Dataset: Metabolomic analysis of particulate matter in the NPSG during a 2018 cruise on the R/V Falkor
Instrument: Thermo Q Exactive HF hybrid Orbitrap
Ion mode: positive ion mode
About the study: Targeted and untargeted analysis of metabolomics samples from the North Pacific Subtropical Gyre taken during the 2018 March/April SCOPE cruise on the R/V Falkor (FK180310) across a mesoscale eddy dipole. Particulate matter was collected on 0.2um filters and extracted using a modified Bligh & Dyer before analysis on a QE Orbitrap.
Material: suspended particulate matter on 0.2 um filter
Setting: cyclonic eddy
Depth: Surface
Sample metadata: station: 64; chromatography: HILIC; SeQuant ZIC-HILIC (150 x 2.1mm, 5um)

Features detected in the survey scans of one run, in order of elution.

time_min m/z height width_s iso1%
5.46 124.044 5.3e4 9 -
5.46 256.264 5.2e4 6 -
5.47 107.086 2.3e5 453 -
5.47 311.185 1.1e5 422 -
5.49 119.992 9.4e4 19 -
5.49 418.244 9.4e4 258 -
5.49 325.201 9.3e4 207 -
5.49 152.082 8.2e4 206 -
5.49 232.118 7.3e4 32 -
5.49 385.221 6.4e4 74 -
5.49 256.080 6.0e4 13 -
5.49 443.225 4.9e4 10 -
5.50 215.128 2.6e5 359 -
5.50 352.197 1.3e5 227 -
5.50 185.154 8.8e4 447 -
5.50 184.105 8.1e4 317 -
5.50 343.211 6.2e4 21 -
5.50 323.186 5.1e4 9 -
5.50 392.264 5.0e4 8 -
5.50 358.223 5.0e4 7 -
5.52 267.159 1.4e5 337 -
5.52 292.139 9.0e4 300 -
5.52 337.205 8.2e4 344 -
5.52 183.077 7.2e4 14 -
5.52 310.186 7.0e4 238 -
5.52 223.096 6.8e4 5 -
5.52 117.103 6.4e4 9 -
5.52 309.168 6.2e4 64 -
5.52 167.118 5.8e4 49 -
5.52 367.173 5.7e4 48 -
5.52 119.069 5.7e4 6 -
5.55 183.016 1.2e5 19 -
5.55 170.089 1.2e5 351 -
5.55 161.133 8.1e4 81 -
5.55 122.105 7.6e4 4 -
5.55 173.117 6.4e4 24 -
5.55 402.249 5.6e4 7 -
5.55 359.206 4.9e4 9 -
5.57 320.207 2.6e5 475 -
5.57 165.128 9.6e4 359 -
